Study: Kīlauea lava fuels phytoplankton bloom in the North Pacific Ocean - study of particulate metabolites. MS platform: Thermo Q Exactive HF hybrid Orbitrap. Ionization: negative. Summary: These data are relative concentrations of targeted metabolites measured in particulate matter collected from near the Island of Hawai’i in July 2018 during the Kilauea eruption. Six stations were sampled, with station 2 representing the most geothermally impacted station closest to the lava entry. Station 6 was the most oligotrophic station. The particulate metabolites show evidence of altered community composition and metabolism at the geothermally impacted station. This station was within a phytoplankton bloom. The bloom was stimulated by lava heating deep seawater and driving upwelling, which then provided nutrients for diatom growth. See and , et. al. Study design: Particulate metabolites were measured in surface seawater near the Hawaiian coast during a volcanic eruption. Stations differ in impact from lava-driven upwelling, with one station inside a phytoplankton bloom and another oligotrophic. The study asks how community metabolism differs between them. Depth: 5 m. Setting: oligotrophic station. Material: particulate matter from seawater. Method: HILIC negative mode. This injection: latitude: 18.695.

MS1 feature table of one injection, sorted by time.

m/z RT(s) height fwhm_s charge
208.9496 713 6.3e4 8 -
117.9276 713 4.6e4 6 -
227.7421 714 8.6e4 8 -
104.0342 714 6.4e4 7 -
118.0403 714 5.5e4 14 -
209.9416 715 5.3e4 14 -
60.9665 715 8.9e4 21 -
103.9977 715 4.9e4 7 -
283.2645 716 2.6e5 197 -
96.9763 716 2.2e5 35 -
218.9697 716 6.8e4 15 -
60.9780 716 6.5e4 6 -
117.0182 716 6.5e4 17 -
213.0738 717 2.1e5 10 -
138.9200 717 6.5e4 10 -
61.0096 718 7.7e4 17 -
114.9352 719 2.9e5 29 -
174.8891 719 2.7e5 9 -
267.0722 719 7.1e4 9 -
149.9618 719 5.6e4 17 -
283.6296 719 5.4e4 34 -
60.8695 720 2.7e5 11 -
61.0269 720 1.4e5 11 -
227.7399 720 1.1e5 45 -
112.9982 720 5.3e4 10 -
93.0334 722 2.2e5 58 -
74.0236 722 1.6e5 9 -
157.0002 723 5.7e4 23 -
214.0483 723 5.6e4 6 -
134.9596 724 2.7e5 64 -
138.8592 724 4.3e4 10 -
162.9760 725 5.9e4 10 -
147.0291 727 5.8e4 34 -
153.9477 727 4.8e4 8 -
211.2822 727 4.6e4 6 -
212.8720 727 4.0e4 6 -
60.8695 727 2.3e5 10 -
311.3985 727 8.6e4 6 -
310.8981 727 6.8e4 13 -
60.9569 728 1.7e5 29 -
169.0975 728 4.4e4 5 -
111.0189 728 3.4e4 6 -
139.0314 730 2.0e5 10 -
208.9494 730 7.4e4 17 -
176.9562 730 7.2e4 29 -
391.0216 731 1.3e5 13 -
61.0168 731 1.3e5 14 -
270.0661 731 7.5e4 23 -
346.0562 732 1.7e5 12 -
227.7365 732 1.1e5 41 -
174.0878 732 9.5e4 4 -
98.0236 732 7.4e4 18 -
87.0076 732 6.0e4 30 -
214.0812 733 1.8e5 18 -
60.9771 733 6.0e4 6 -
112.9982 733 5.0e4 9 -
188.0560 734 8.3e4 5 -
199.1699 734 4.8e4 6 -
167.0569 734 4.4e4 6 -
107.0351 735 2.6e5 4 -
132.0556 735 1.6e5 6 -
145.0502 735 1.2e5 12 -
109.0396 735 9.7e4 5 -
94.9631 736 8.3e4 21 -
133.0173 736 7.8e4 52 -
267.0725 736 7.3e4 6 -
157.0115 737 5.6e4 6 -
117.0182 739 7.0e4 20 -
130.9826 739 6.9e4 11 -
230.9548 739 5.9e4 18 -
112.9845 739 5.4e4 7 -
60.9737 740 8.4e4 27 -
232.9245 740 6.0e4 7 -
114.9352 741 3.0e5 21 -
194.9963 741 1.7e5 10 -
202.0030 741 8.0e4 8 -
77.9684 741 6.1e4 6 -
203.9916 742 1.8e5 7 -
61.0269 742 1.7e5 28 -
214.0208 742 7.0e4 7 -
193.9728 742 6.2e4 9 -
244.0164 743 1.6e5 6 -
335.0989 743 1.4e5 7 -
61.0359 743 1.1e5 11 -
61.0089 743 1.0e5 61 -
188.0229 743 9.6e4 7 -
252.8842 743 6.7e4 10 -
129.0547 743 4.7e4 7 -
89.0232 744 7.9e4 95 -
60.9665 745 1.1e5 25 -
214.0797 746 2.1e5 66 -
283.6296 746 6.6e4 12 -
170.9129 746 5.2e4 10 -
169.8332 746 5.1e4 13 -
168.9158 747 7.5e4 6 -
60.8695 748 2.8e5 7 -
399.1550 748 1.7e5 9 -
388.1232 748 1.5e5 8 -
433.0758 748 1.4e5 8 -
390.1200 748 6.6e4 6 -
223.7979 748 6.6e4 8 -
111.9258 748 6.4e4 6 -
178.9447 748 5.9e4 11 -
435.0738 749 1.1e5 10 -
168.8355 749 6.3e4 13 -
175.0306 749 5.2e4 8 -
207.9528 749 5.0e4 8 -
83.0239 750 3.2e5 4 -
157.0002 750 6.9e4 20 -
111.0189 750 5.5e4 9 -
391.1233 750 2.9e5 10 -
375.1190 750 2.9e5 10 -
355.1538 750 8.3e4 8 -
110.9842 750 7.1e4 17 -
284.2680 750 5.5e4 8 -
87.0076 751 4.2e4 6 -
78.9579 752 1.1e5 29 -
101.0233 752 7.6e4 70 -
264.9431 754 5.4e4 6 -
114.9352 756 2.8e5 30 -
61.0270 756 1.6e5 15 -
61.0164 757 1.0e5 6 -
199.1698 757 7.8e4 11 -
311.8969 758 9.2e4 10 -
60.9667 761 1.9e5 22 -
131.0340 761 1.2e5 11 -
88.0392 761 1.1e5 6 -
91.0209 762 1.9e5 93 -
172.0095 762 1.3e5 10 -
84.0079 762 7.5e4 18 -
176.9562 762 7.4e4 17 -
161.0448 762 7.2e4 6 -
114.9193 762 6.5e4 12 -
60.8696 763 3.2e5 16 -
174.9404 763 9.2e4 41 -
129.0911 763 8.2e4 72 -
230.9546 763 6.6e4 18 -
93.0334 763 2.3e5 114 -
208.9496 763 7.3e4 26 -
87.0076 763 6.4e4 10 -
107.0352 764 3.7e5 5 -
109.0397 764 2.2e5 7 -
95.0236 764 7.3e4 7 -
171.1383 765 8.1e4 24 -
283.6295 765 7.3e4 26 -
153.9476 765 6.7e4 20 -
129.0548 765 6.5e4 6 -
312.3980 765 5.2e4 7 -
136.9786 766 5.7e4 11 -
168.9244 767 5.6e4 14 -
60.9570 768 1.3e5 9 -
227.7329 768 1.2e5 42 -
122.9510 768 9.9e4 58 -
270.0661 768 6.8e4 36 -
214.0807 769 2.5e5 31 -
61.0271 769 1.7e5 37 -
256.2364 769 9.4e4 76 -
133.0173 769 6.4e4 28 -
162.9760 769 6.3e4 10 -
148.1123 769 4.9e4 16 -
60.8695 770 2.9e5 6 -
60.9742 770 8.6e4 17 -
211.2824 770 6.5e4 7 -
110.9842 770 6.1e4 13 -
117.0910 772 7.4e4 52 -
98.0236 772 6.3e4 10 -
316.0453 773 6.8e4 6 -
60.8695 774 3.6e5 4 -
213.0737 774 2.7e5 12 -
206.1630 774 7.6e4 11 -
60.9474 775 2.1e5 26 -
210.9381 775 1.0e5 7 -
95.9566 775 5.2e4 6 -
87.0440 777 1.9e5 141 -
284.2679 778 6.9e4 18 -
264.9431 778 6.5e4 7 -
114.9351 779 2.9e5 10 -
214.0803 779 2.4e5 14 -
87.0076 779 7.4e4 6 -
60.8695 780 3.0e5 10 -
228.0700 780 9.8e4 80 -
174.9403 781 1.1e5 3 -
250.9629 781 6.4e4 15 -
117.0397 782 2.2e5 155 -
208.9407 783 1.0e5 31 -
176.9563 783 7.7e4 6 -
85.0283 783 7.1e4 17 -
355.8824 783 5.2e4 7 -
109.0397 784 1.2e5 10 -
102.0265 784 9.8e4 6 -
162.9760 784 7.0e4 12 -
73.0283 785 2.1e5 16 -
120.0372 785 1.2e5 6 -
77.9684 785 5.4e4 6 -
147.0291 787 1.7e5 17 -
263.9119 787 5.4e4 6 -
112.9845 788 6.8e4 7 -
114.9351 789 2.8e5 10 -
103.0389 789 6.6e4 64 -
60.9566 790 2.1e5 34 -
103.9884 790 9.7e4 93 -
95.9566 790 6.7e4 7 -
114.9193 791 5.7e4 13 -
193.9729 791 5.3e4 16 -
210.9382 792 6.0e4 9 -
323.0290 794 1.1e5 11 -
150.9586 795 9.6e4 50 -
61.0090 795 7.9e4 12 -
84.0079 795 7.3e4 33 -
218.9696 795 7.2e4 32 -
211.2821 796 5.4e4 10 -
83.0239 797 3.5e5 6 -
114.9352 797 2.9e5 17 -
192.9718 797 2.3e5 157 -
179.0555 797 2.0e5 8 -
101.0233 797 1.3e5 17 -
145.0134 797 1.1e5 9 -
210.9956 797 7.5e4 7 -
61.0167 797 2.1e5 5 -
61.0271 797 1.9e5 24 -
60.9666 797 1.3e5 7 -
118.9652 797 1.1e5 54 -
135.9817 797 8.9e4 89 -
214.8323 797 4.6e4 8 -
160.9785 798 2.1e5 124 -
138.0188 798 1.1e5 34 -
87.0076 798 6.9e4 11 -
161.0449 799 6.9e4 6 -
111.0189 799 6.9e4 12 -
310.8979 799 5.8e4 9 -
157.0001 800 7.6e4 10 -
311.8974 801 1.1e5 16 -
95.9566 801 4.8e4 9 -
155.9995 803 2.2e5 175 -
154.9464 803 6.2e4 32 -
61.0029 804 1.7e5 9 -
61.0358 804 1.7e5 37 -
162.9760 804 7.9e4 25 -
256.2364 805 7.3e4 13 -
185.0031 805 6.9e4 7 -
61.0075 806 1.0e5 19 -
118.0402 808 7.6e4 5 -
92.0243 808 7.4e4 6 -
112.9845 808 7.0e4 17 -
264.9434 808 5.2e4 7 -
190.9182 808 4.4e4 11 -
60.8696 809 3.6e5 6 -
61.0022 809 2.7e5 7 -
214.0806 809 2.3e5 42 -
311.3986 810 9.3e4 6 -
191.9752 811 2.1e5 125 -
194.9695 811 6.0e4 10 -
211.2820 811 5.4e4 8 -
61.0270 812 1.7e5 22 -
98.0236 812 6.9e4 10 -
250.9629 812 6.3e4 7 -
92.0494 813 1.8e5 8 -
223.7979 813 8.5e4 19 -
151.9504 813 7.9e4 29 -
117.0910 813 7.2e4 17 -
114.9351 814 3.0e5 4 -
61.0094 814 1.3e5 10 -
176.8166 814 9.0e4 10 -
310.8982 814 7.6e4 13 -
208.9404 814 6.7e4 9 -
193.9728 815 8.0e4 17 -
230.9548 815 7.7e4 10 -
61.0367 815 6.5e4 6 -
213.0738 816 2.5e5 6 -
283.6295 816 7.6e4 74 -
84.0079 816 5.6e4 6 -
115.0025 817 8.0e4 18 -
148.1123 818 7.5e4 17 -
103.9978 818 7.4e4 15 -
61.0096 819 1.4e5 27 -
311.3986 819 1.0e5 18 -
157.0149 820 3.6e5 105 -
122.9510 820 7.5e4 17 -
212.0164 821 5.3e4 6 -
61.0041 822 1.1e5 16 -
150.9586 822 9.7e4 43 -
85.0283 822 5.8e4 16 -
107.0352 823 3.1e5 4 -
109.0396 823 1.8e5 5 -
103.0390 823 6.2e4 8 -
114.9351 825 3.1e5 4 -
207.9532 825 6.0e4 7 -
284.2681 825 5.5e4 7 -
60.9570 826 1.3e5 12 -
310.8981 827 7.1e4 13 -
103.0026 828 1.9e5 6 -
227.7260 828 1.2e5 70 -
270.0661 828 1.0e5 42 -
60.9566 829 1.9e5 39 -
114.9351 830 3.1e5 9 -
213.0738 830 2.9e5 6 -
214.0803 830 2.6e5 53 -
350.8675 830 1.8e5 83 -
171.1382 830 8.3e4 17 -
212.8345 830 7.6e4 20 -
208.9407 830 5.3e4 6 -
89.0232 831 7.6e4 21 -
211.2822 831 6.3e4 12 -
108.9364 831 1.9e5 29 -
143.1068 832 1.9e5 56 -
138.0188 832 9.1e4 51 -
98.0236 832 6.5e4 17 -
117.0183 832 6.5e4 21 -
60.8696 833 3.3e5 6 -
115.0390 833 1.1e5 73 -
129.0911 834 8.3e4 48 -
170.9961 835 6.2e4 23 -
264.9431 835 5.9e4 22 -
176.9561 836 9.2e4 27 -
61.0168 837 1.1e5 10 -
91.0209 838 1.8e5 58 -
311.8973 839 1.1e5 17 -
103.0389 839 6.8e4 6 -
208.9494 840 1.0e5 62 -
103.9978 840 9.1e4 16 -
256.2366 840 7.9e4 6 -
84.0079 840 7.5e4 12 -
121.0433 840 5.0e4 8 -
114.9351 841 3.5e5 18 -
87.0076 841 7.5e4 8 -
312.8970 841 7.0e4 6 -
118.9652 842 1.1e5 38 -
172.9763 842 6.6e4 8 -
101.0597 843 1.4e5 42 -
117.0910 843 8.2e4 25 -
154.9466 843 8.2e4 22 -
206.9521 844 2.6e5 119 -
140.9646 844 9.9e4 55 -
193.9728 844 7.8e4 17 -
214.0814 845 2.7e5 27 -
199.1698 846 7.0e4 17 -
136.9786 846 6.5e4 9 -
250.9223 846 4.9e4 6 -
83.0239 847 3.4e5 5 -
256.2365 848 7.1e4 10 -
117.0397 849 2.1e5 44 -
61.1144 850 3.4e5 10 -
94.9630 850 6.7e4 17 -
61.0096 851 8.3e4 6 -
122.9510 851 6.0e4 14 -
310.8982 852 1.3e5 17 -
270.0659 853 1.0e5 17 -
214.8325 853 8.2e4 21 -
158.0075 854 2.7e5 29 -
60.9571 854 1.4e5 11 -
166.9272 854 9.8e4 9 -
89.0232 854 7.0e4 10 -
116.9275 854 3.4e5 120 -
311.8975 854 9.1e4 14 -
207.9531 855 6.7e4 16 -
311.3984 856 8.6e4 13 -
560.8762 857 8.7e4 8 -
162.9759 857 7.4e4 13 -
223.0456 858 1.9e5 8 -
212.8343 858 8.6e4 9 -
60.9784 858 8.3e4 20 -
212.8717 858 5.7e4 11 -
60.8694 859 3.5e5 6 -
130.9827 859 9.6e4 40 -
142.9162 859 6.2e4 11 -
149.0083 860 1.5e5 7 -
104.9851 860 1.1e5 7 -
136.8621 860 1.0e5 8 -
103.0389 860 8.4e4 7 -
283.6373 861 9.0e4 171 -
115.0753 862 2.4e5 161 -
127.8963 862 1.5e5 109 -
101.0232 862 9.5e4 37 -
367.0361 864 2.4e5 10 -
226.0541 865 3.5e5 144 -
428.8089 867 3.7e5 13 -
560.8758 867 3.6e5 5 -
96.9937 878 3.6e5 13 -
100.9541 879 3.6e5 14 -
61.0271 882 2.1e5 11 -
205.1594 884 2.8e5 263 -
194.2287 887 3.0e5 9 -
61.0168 892 3.6e5 13 -
434.8158 892 2.8e5 18 -
234.8700 893 2.1e5 10 -
227.7139 893 3.4e5 7 -
139.0061 893 3.1e5 24 -
325.8491 895 2.7e5 9 -
435.8017 896 3.2e5 20 -
283.2646 896 2.7e5 118 -
96.9236 896 2.4e5 13 -
98.9657 897 2.4e5 22 -
75.0076 898 2.2e5 16 -
170.8831 898 2.1e5 18 -
352.8117 900 2.3e5 14 -
88.0027 900 1.8e5 19 -
60.8695 902 3.7e5 16 -
156.9957 902 2.2e5 34 -
184.0068 903 2.3e5 39 -
274.8879 903 2.1e5 18 -
